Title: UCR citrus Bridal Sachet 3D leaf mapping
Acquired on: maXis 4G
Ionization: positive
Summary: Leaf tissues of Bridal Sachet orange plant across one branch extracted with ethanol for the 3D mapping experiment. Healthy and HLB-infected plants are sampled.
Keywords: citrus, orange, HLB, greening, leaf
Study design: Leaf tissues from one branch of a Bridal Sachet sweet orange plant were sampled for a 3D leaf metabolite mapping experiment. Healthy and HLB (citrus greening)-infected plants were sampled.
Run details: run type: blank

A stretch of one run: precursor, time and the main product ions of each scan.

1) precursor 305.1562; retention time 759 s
162.9028  0.03
212.2384  0.04
247.2462  0.03
252.8775  0.01
303.1415  0.14
303.1959  0.04
305.1548  1.00

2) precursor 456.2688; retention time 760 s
89.0616  0.06
113.1271  0.06
133.0838  0.09
188.1008  0.16
199.0945  0.09
277.2126  0.07
389.2130  0.09
407.2046  0.06
445.2771  0.06
456.2692  1.00

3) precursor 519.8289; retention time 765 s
89.0595  0.98
113.1299  0.56
133.0885  1.00
210.1124  0.71
233.1892  0.58
453.2771  0.53
503.3140  0.78
508.8428  0.46
509.3279  0.52
519.8325  0.74

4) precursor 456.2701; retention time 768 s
133.0901  0.08
144.0756  0.08
149.1029  0.08
210.1152  0.10
233.1872  0.08
389.2177  0.10
445.2797  0.13
445.7776  0.12
454.2819  0.09
456.2709  1.00

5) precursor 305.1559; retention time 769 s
125.0907  0.03
159.0193  0.05
170.0982  0.03
191.0989  0.04
259.1321  0.05
262.1902  0.06
264.1705  0.04
276.1226  0.05
303.1391  0.19
305.1541  1.00

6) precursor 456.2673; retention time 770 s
89.0587  0.11
133.0834  0.14
177.0894  0.07
188.1048  0.07
298.6859  0.08
363.1728  0.11
389.2071  0.11
401.7138  0.07
407.2033  0.08
456.2681  1.00

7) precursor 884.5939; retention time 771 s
87.0481  0.09
89.0599  0.10
177.1123  0.06
233.1912  0.20
277.2155  0.19
713.4424  0.38
714.4458  0.15
757.4756  0.07
867.5729  0.08
884.5942  1.00

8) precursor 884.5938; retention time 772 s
87.0394  0.06
89.0614  0.13
133.0845  0.09
149.0948  0.06
233.1906  0.20
277.2161  0.14
713.4437  0.44
714.4343  0.20
868.5815  0.06
884.5948  1.00

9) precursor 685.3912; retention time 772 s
117.0875  0.04
155.0684  0.04
249.0358  0.03
277.0659  0.04
308.8292  0.03
327.1926  0.03
387.0215  0.04
521.3752  0.04
683.3967  0.23
685.3988  1.00

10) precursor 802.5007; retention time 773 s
243.1089  0.03
271.1504  0.02
391.1893  0.03
551.2977  0.02
669.4141  0.04
729.3990  0.02
730.3965  0.03
798.5431  0.11
799.5518  0.06
802.5040  1.00

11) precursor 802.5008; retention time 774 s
199.0921  0.03
215.0878  0.04
279.1591  0.03
375.2017  0.04
391.1955  0.03
435.2286  0.03
479.2427  0.03
798.5394  0.11
799.5376  0.03
802.5001  1.00

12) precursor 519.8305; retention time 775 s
89.0615  0.46
133.0853  1.00
191.9013  0.40
221.1417  0.59
287.1765  0.53
452.7729  0.80
511.3094  0.42
511.8134  0.57
517.3506  0.38
519.8326  0.57

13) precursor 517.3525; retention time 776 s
89.0589  1.00
121.0648  0.46
133.0815  0.54
165.0918  0.57
177.1115  0.51
199.1266  0.62
277.2248  0.61
403.2280  0.94
508.8403  0.42
515.3622  0.90

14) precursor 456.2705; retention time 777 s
89.0577  0.15
144.0771  0.20
188.1006  0.22
226.9496  0.11
233.1927  0.12
271.1493  0.12
389.2149  0.20
445.2846  0.18
445.7712  0.11
456.2680  1.00

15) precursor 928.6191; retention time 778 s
89.0583  0.11
133.0839  0.24
177.1119  0.15
233.1906  0.15
277.2111  0.14
277.2548  0.09
757.4765  1.00
758.4758  0.48
911.6110  0.10
928.6267  0.74

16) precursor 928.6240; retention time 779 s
89.0586  0.14
133.0847  0.08
159.1142  0.09
165.0941  0.09
233.1929  0.19
757.4697  1.00
758.4761  0.43
759.4801  0.14
911.6043  0.09
928.6179  0.87

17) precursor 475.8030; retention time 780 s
121.0626  0.61
177.1078  0.52
409.7537  0.53
411.2281  0.89
411.7372  0.61
451.2226  0.38
459.2744  1.00
467.2924  0.66
473.3267  0.39
475.8067  0.60

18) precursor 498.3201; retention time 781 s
87.0418  0.05
133.0858  0.06
166.0892  0.04
188.0994  0.04
210.1135  0.05
233.1913  0.07
298.1659  0.05
487.3326  0.05
495.3188  1.00
496.3207  0.29

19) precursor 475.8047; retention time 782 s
89.0597  0.61
133.0846  1.00
177.1072  0.46
209.1141  0.25
233.1864  0.46
409.2416  0.25
411.2262  0.50
459.2787  0.41
467.2872  0.40
475.8068  0.42

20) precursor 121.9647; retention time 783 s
121.9650  1.00

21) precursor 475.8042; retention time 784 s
89.0592  1.00
133.0869  0.44
144.0724  0.32
254.1421  0.58
265.1647  0.36
411.2298  0.35
411.7304  0.32
459.2796  0.75
464.8310  0.58
467.2878  0.67

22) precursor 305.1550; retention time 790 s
113.0598  0.04
135.0806  0.03
162.9107  0.04
208.9498  0.02
213.2427  0.02
246.0399  0.02
259.0968  0.03
303.1370  0.11
305.1553  1.00

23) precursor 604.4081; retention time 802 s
89.0659  0.11
133.0867  0.15
209.1138  0.11
233.1924  0.18
277.1990  0.09
491.2816  0.13
537.3325  0.11
559.3922  0.11
601.3338  0.11
604.4098  1.00

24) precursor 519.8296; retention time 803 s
121.0636  0.79
177.1098  1.00
221.1353  0.60
232.1285  0.56
233.1904  0.77
455.2667  0.74
503.3053  0.61
508.8426  0.88
511.8156  0.81
517.3391  0.48

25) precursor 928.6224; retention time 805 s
87.0397  0.08
121.0633  0.08
133.0858  0.17
270.7018  0.08
277.2242  0.08
757.4727  0.79
758.4750  0.35
759.4821  0.10
911.5904  0.12
928.6229  1.00

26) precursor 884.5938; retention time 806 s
89.0610  0.17
133.0856  0.21
177.1114  0.11
233.1889  0.14
243.1146  0.07
277.2195  0.23
713.4442  0.73
714.4442  0.41
867.5745  0.10
884.5929  1.00

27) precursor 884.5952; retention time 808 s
133.0864  0.10
147.0791  0.10
233.1885  0.24
277.2154  0.15
713.4464  0.56
714.4474  0.18
715.4565  0.07
757.4712  0.07
867.5494  0.08
884.5973  1.00

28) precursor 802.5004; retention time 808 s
234.1920  0.03
271.1523  0.02
463.2456  0.02
567.2939  0.04
669.4122  0.06
730.4074  0.02
781.5199  0.02
798.5436  0.10
799.5662  0.03
802.4985  1.00

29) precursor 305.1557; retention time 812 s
158.9643  0.02
168.9723  0.02
211.1094  0.02
263.0160  0.01
303.1380  0.11
305.1566  1.00

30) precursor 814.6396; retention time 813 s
165.0905  0.03
277.2157  0.05
283.2612  1.00
284.2644  0.13
581.3641  0.03
757.4592  0.04
757.4924  0.05
758.4727  0.03
814.6410  0.61

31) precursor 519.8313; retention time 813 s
89.0564  0.97
133.0862  0.69
221.1322  1.00
232.1297  0.50
455.2544  0.60
503.3014  0.81
508.8284  0.90
509.3328  0.60
511.8211  0.61
517.3587  0.84

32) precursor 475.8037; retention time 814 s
89.0596  0.62
121.0641  0.33
133.0844  1.00
210.1160  0.51
233.1888  0.41
254.1396  0.33
277.2128  0.41
411.2353  0.70
459.2765  0.50
467.2895  0.48

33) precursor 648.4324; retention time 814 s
90.9788  0.13
133.0881  0.14
172.0968  0.10
177.1074  0.15
233.1880  0.15
244.1743  0.17
277.2163  0.26
581.3641  0.24
582.3798  0.21
648.4250  1.00

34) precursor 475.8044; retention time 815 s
89.0591  1.00
121.0636  0.28
133.0868  0.52
165.0887  0.22
177.1112  0.38
210.1120  0.25
221.1406  0.23
408.7487  0.41
411.2285  0.68
459.2807  0.68

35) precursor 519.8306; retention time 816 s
89.0581  0.64
124.0770  0.60
165.0871  0.67
177.1111  0.84
210.1129  0.78
233.1935  0.62
503.3063  0.84
504.3122  0.62
508.8390  0.88
517.3573  1.00

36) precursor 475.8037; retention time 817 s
89.0583  0.46
133.0862  0.92
175.0933  0.35
177.1077  0.45
282.1832  0.31
407.2018  0.37
411.2269  0.39
411.7234  0.56
459.2801  1.00
473.3276  0.31

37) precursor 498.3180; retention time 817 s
89.0608  0.04
133.0834  0.04
433.2429  0.05
495.2517  0.04
495.3179  1.00
496.3180  0.20

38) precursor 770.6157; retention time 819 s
233.1935  0.07
277.2207  0.05
283.2615  1.00
284.2673  0.19
285.2674  0.10
586.8728  0.06
713.4432  0.10
714.4522  0.04
715.4362  0.05
770.6165  0.67

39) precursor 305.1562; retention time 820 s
130.9901  0.02
212.2402  0.01
262.9597  0.02
288.0919  0.01
302.1450  0.02
303.1390  0.04
305.1554  1.00

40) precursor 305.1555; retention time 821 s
184.8818  0.01
212.2309  0.02
260.1981  0.03
269.0501  0.03
301.7550  0.02
303.1369  0.13
305.1567  1.00

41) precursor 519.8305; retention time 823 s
89.0605  0.52
121.0648  1.00
133.0871  0.86
177.1111  0.63
210.1180  0.55
233.1876  0.45
321.2447  0.53
508.8366  0.69
510.3344  0.48
517.3391  0.47

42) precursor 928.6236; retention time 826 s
133.0839  0.19
177.1064  0.10
233.1890  0.23
277.2162  0.12
667.4117  0.09
757.4753  0.60
758.4684  0.23
759.4734  0.12
801.4778  0.11
928.6153  1.00

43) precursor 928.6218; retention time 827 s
121.0647  0.09
233.1832  0.17
259.2027  0.07
277.2168  0.14
421.2149  0.08
757.4702  0.82
758.4756  0.34
801.4962  0.13
912.6189  0.09
928.6202  1.00

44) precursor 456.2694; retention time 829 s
90.9738  0.09
218.9230  0.10
221.1400  0.09
254.1457  0.13
277.2010  0.10
282.1859  0.10
326.2047  0.09
445.2800  0.10
449.2701  0.09
456.2669  1.00

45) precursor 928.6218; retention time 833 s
121.0642  0.08
233.1922  0.10
331.1649  0.09
713.4296  0.09
757.4683  0.75
758.4698  0.15
759.4686  0.09
911.6013  0.09
912.6113  0.10
928.6214  1.00

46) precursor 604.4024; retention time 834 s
133.0822  0.25
221.1385  0.11
233.1850  0.22
321.2447  0.11
352.7893  0.14
470.2367  0.11
500.7860  0.14
537.3381  0.30
601.3575  0.12
604.4041  1.00

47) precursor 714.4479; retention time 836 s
171.0603  0.02
287.1447  0.02
463.2504  0.02
641.3518  0.02
710.4978  0.03
711.4995  0.03
714.4479  1.00

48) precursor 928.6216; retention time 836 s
89.0593  0.08
131.0730  0.09
133.0825  0.14
148.0834  0.08
177.1072  0.12
233.1891  0.24
625.3941  0.10
757.4728  0.74
758.4771  0.26
928.6207  1.00

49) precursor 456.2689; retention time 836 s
89.0598  0.15
133.0845  0.19
133.1081  0.09
160.1202  0.07
166.0924  0.09
389.2170  0.08
390.2170  0.07
445.7759  0.10
454.2249  0.08
456.2690  1.00

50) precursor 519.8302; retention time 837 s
89.0586  0.80
133.0870  0.44
177.1119  0.35
188.1053  0.44
455.2548  0.29
503.3033  1.00
508.8462  0.36
511.3160  0.41
511.8146  0.57
519.8268  0.51

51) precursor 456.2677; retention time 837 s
89.0605  0.05
133.0806  0.06
210.1170  0.06
232.1261  0.05
389.2159  0.11
389.7152  0.07
407.1990  0.05
445.2773  0.05
451.2463  0.07
456.2654  1.00

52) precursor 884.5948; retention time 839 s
89.0585  0.11
133.0855  0.10
177.1150  0.07
233.1868  0.23
277.2184  0.18
463.2581  0.06
713.4426  0.30
714.4422  0.12
757.4724  0.08
884.5935  1.00

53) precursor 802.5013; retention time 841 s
234.1919  0.03
271.1511  0.02
287.1442  0.03
311.2946  0.02
375.1914  0.03
669.4216  0.06
729.4117  0.02
798.5526  0.09
799.5521  0.04
802.5003  1.00

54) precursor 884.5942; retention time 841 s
89.0586  0.12
121.0657  0.07
133.0811  0.12
233.1850  0.11
277.2128  0.15
713.4421  0.35
714.4442  0.11
801.5057  0.06
867.5800  0.12
884.5920  1.00

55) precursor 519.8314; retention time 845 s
133.0858  1.00
144.0790  0.48
165.0884  0.72
177.1128  0.44
184.8857  0.31
233.1882  0.47
437.2282  0.31
453.2741  0.52
503.3026  0.97
519.8283  0.55

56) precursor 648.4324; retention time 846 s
133.0827  0.17
147.0758  0.08
190.9380  0.07
233.1869  0.40
234.1906  0.10
307.9559  0.07
357.9052  0.09
581.3647  0.58
582.3699  0.10
648.4310  1.00

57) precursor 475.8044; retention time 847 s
89.0586  0.32
133.0833  0.81
166.0908  0.26
177.1129  0.38
265.1602  0.20
411.2382  0.27
459.2804  1.00
467.2936  0.25
474.2800  0.19
475.8013  0.19

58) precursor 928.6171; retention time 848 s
121.0625  0.09
133.0872  0.11
177.1123  0.09
233.1895  0.27
311.2939  0.48
312.2971  0.25
757.4696  0.45
758.4706  0.36
801.4832  0.11
928.6238  1.00

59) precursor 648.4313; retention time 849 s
165.0873  0.14
233.1908  0.28
278.2122  0.12
500.3078  0.14
581.3729  0.77
582.3635  0.15
583.3751  0.19
645.3333  0.12
645.3619  0.12
648.4271  1.00

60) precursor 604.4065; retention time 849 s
89.0571  0.09
165.0972  0.09
226.9513  0.09
233.1919  0.17
277.2163  0.16
478.2784  0.10
491.2794  0.09
537.3405  0.36
601.5853  0.10
604.4138  1.00
